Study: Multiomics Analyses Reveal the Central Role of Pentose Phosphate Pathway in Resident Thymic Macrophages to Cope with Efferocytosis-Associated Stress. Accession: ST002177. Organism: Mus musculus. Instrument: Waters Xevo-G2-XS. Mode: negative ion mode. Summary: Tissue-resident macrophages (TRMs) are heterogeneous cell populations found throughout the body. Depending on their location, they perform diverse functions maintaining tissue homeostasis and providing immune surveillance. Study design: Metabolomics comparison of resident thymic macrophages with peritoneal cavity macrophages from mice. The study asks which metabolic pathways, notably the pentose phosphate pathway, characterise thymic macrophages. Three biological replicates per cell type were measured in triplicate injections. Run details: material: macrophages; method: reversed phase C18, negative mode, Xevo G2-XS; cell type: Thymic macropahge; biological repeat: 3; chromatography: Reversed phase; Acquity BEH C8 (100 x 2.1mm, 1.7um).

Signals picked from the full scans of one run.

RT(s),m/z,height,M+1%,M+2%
7,406.924,1.2e3,-,-
10,272.898,1.4e3,-,-
12,99.930,1.3e3,-,-
22,180.846,1.4e3,-,-
23,99.929,1.3e3,-,-
33,96.978,1.4e3,-,-
33,93.976,1.4e3,-,-
35,154.960,5.9e3,-,-
37,194.906,2.6e4,-,-
37,177.903,3.1e3,-,-
40,191.020,7.6e4,-,-
40,611.144,1.9e4,-,-
45,291.083,3.0e5,-,-
52,930.689,1.3e5,-,-
52,652.789,3.7e4,-,-
53,400.867,5.2e5,-,-
53,334.896,2.5e5,-,-
53,612.797,2.3e5,-,-
53,162.960,2.1e5,-,-
53,228.932,1.9e5,-,-
53,440.861,1.7e5,-,-
53,268.925,1.6e5,-,-
53,824.725,1.5e5,-,-
53,546.825,1.2e5,-,-
53,506.832,9.6e4,-,-
53,480.853,4.7e4,-,-
57,154.062,6.9e3,-,-
62,194.952,2.0e3,-,-
63,232.932,1.7e3,-,-
72,180.840,1.6e3,-,-
82,172.960,7.2e3,-,-
82,194.951,1.6e3,-,-
82,95.980,1.6e3,-,-
84,154.959,5.9e3,-,-
84,254.919,1.5e3,-,-
85,232.935,2.3e3,-,-
88,267.073,5.4e4,-,-
88,135.031,2.3e4,-,-
94,194.906,1.8e4,-,-
94,177.903,2.3e3,-,-
96,195.906,2.6e3,-,-
100,99.926,1.3e3,-,-
102,250.947,2.0e3,-,-
105,254.920,1.4e3,-,-
108,378.133,6.0e3,-,-
112,130.087,8.5e3,-,-
117,274.177,5.5e3,-,-
132,204.124,1.6e4,-,-
136,171.102,5.7e3,-,-
136,177.056,4.0e3,-,-
138,375.202,3.0e3,-,-
141,180.840,2.3e3,-,-
141,250.947,1.9e3,-,-
141,95.980,1.8e3,-,-
142,232.936,1.8e3,-,-
147,194.906,1.8e4,-,-
161,116.929,1.1e4,-,-
161,149.995,2.6e3,-,-
161,180.839,2.4e3,-,-
163,195.906,2.5e3,-,-
171,176.843,3.4e3,-,-
171,171.138,2.8e3,-,-
171,96.977,2.1e3,-,-
172,157.123,1.1e5,-,-
173,250.948,1.7e3,-,-
182,171.139,9.6e4,-,-
189,96.977,2.0e3,-,-
191,180.839,2.8e3,-,-
191,95.980,2.2e3,-,-
192,185.154,1.4e4,-,-
198,159.085,1.8e6,-,-
201,199.170,2.3e5,-,-
202,178.842,6.4e3,-,-
203,449.149,1.4e5,-,-
204,176.843,3.5e3,-,-
205,269.211,4.7e3,-,-
211,225.185,3.3e4,-,-
211,213.185,2.0e4,-,-
213,95.980,2.2e3,-,-
221,239.201,2.3e4,-,-
222,227.202,6.8e5,11,-
227,256.236,7.2e3,-,-
228,297.152,1.5e5,-,-
229,265.148,2.0e6,-,-
232,253.217,4.0e5,13,-
233,241.216,2.0e5,-,-
238,311.168,6.1e5,13,-
238,281.247,1.2e4,-,-
241,146.966,1.4e4,-,-
245,256.236,1.3e6,-,-
246,255.232,3.1e6,-,-
248,325.183,8.4e5,13,-
251,374.245,4.6e6,-,-
253,281.248,5.2e5,15,-
258,339.199,4.7e5,-,-
259,269.248,1.0e5,-,-
261,146.966,1.5e4,-,-
273,283.264,4.0e6,23,2
275,325.311,3.1e4,-,-
276,282.279,1.4e4,-,-
284,339.199,6.3e3,-,-
286,329.252,6.6e3,-,-
297,339.326,2.9e5,18,-
301,331.267,9.8e5,-,-
301,94.981,9.7e4,-,-
301,377.272,3.5e4,-,-
302,333.266,5.1e4,-,-
302,313.256,1.3e4,-,-
307,205.160,2.7e6,-,-
307,332.270,2.0e5,-,-
312,283.264,6.7e5,-,-
312,325.184,5.8e4,-,-
313,265.147,1.5e5,-,-
322,885.548,2.0e6,46,13
326,722.512,5.5e4,-,-
328,764.554,2.9e5,34,9
330,821.565,1.0e5,39,-
331,847.581,2.6e4,-,-
333,795.550,1.7e5,35,-
339,843.550,1.5e4,-,-
346,149.995,5.9e4,-,-
350,293.179,2.5e4,-,-
351,135.971,1.0e5,-,-
351,311.168,3.4e4,-,-
351,266.151,1.2e4,-,-
352,339.199,2.9e4,-,-
360,180.840,8.8e3,-,-
360,796.580,6.9e3,-,-
369,572.481,2.5e4,-,-
370,178.842,2.4e4,-,-
370,118.924,1.8e4,-,-
370,176.843,1.3e4,-,-
370,116.929,1.1e4,-,-
374,753.547,1.5e5,-,-
378,834.528,7.4e4,40,-
378,810.529,2.4e4,-,-
381,146.966,1.8e4,-,-
384,253.216,9.5e3,-,-
384,241.217,4.1e3,-,-
392,180.840,2.9e3,-,-
400,118.009,3.5e3,-,-
400,95.980,2.6e3,-,-
401,250.947,4.9e3,-,-
404,154.960,1.6e4,-,-
406,96.978,2.3e3,-,-
412,254.919,3.1e3,-,-
415,194.952,3.0e3,-,-
415,406.901,1.9e3,-,-
434,99.926,1.8e3,-,-
443,194.952,2.2e3,-,-
443,272.883,2.1e3,-,-
452,196.904,2.2e3,-,-
453,194.952,1.9e3,-,-
460,96.978,1.5e3,-,-
470,146.966,2.0e3,-,-
474,196.905,1.2e3,-,-
485,194.952,1.6e3,-,-
524,194.951,1.5e3,-,-
